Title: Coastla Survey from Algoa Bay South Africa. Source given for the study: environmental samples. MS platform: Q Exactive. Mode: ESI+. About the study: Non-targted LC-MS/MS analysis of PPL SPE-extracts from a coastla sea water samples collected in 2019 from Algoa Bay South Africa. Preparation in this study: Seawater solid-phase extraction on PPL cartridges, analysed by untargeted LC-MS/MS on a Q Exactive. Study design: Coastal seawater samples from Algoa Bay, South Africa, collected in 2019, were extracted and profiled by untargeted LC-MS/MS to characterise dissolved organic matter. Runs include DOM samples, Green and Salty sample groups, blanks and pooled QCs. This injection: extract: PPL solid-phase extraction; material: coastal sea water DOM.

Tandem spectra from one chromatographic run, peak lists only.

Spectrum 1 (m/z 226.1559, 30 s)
strong (>30%): 226.1563
medium (5-30%): 208.1447 167.1178 181.1333 208.1083 220.9065 111.0921 199.1451 127.0868 113.0712

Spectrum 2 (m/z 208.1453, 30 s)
strong (>30%): 208.1444
medium (5-30%): 97.0767 109.0767 181.1339 149.1085 111.0925 83.0611 190.1359 84.9607 163.1232

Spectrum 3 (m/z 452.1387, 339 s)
strong (>30%): 420.1125 452.1387
medium (5-30%): 392.1178

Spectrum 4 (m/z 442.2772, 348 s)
strong (>30%): 339.2137 355.2085
medium (5-30%): 442.2778 383.2032

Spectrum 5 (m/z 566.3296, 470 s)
strong (>30%): 463.2667
medium (5-30%): 479.2616 507.2568

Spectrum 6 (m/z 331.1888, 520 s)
strong (>30%): 331.1886
medium (5-30%): 313.1786 93.0703 131.0857 105.0701 117.0703 91.0546 119.0858 135.0804 145.1016

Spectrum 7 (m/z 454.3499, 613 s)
strong (>30%): 367.2817 351.2867
medium (5-30%): 454.3501

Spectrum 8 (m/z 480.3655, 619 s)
strong (>30%): 393.2975 377.3025
medium (5-30%): 480.3659

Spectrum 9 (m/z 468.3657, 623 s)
strong (>30%): 381.2972 468.3658 365.3024

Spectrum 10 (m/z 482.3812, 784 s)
strong (>30%): 395.3129 379.3180 482.3814
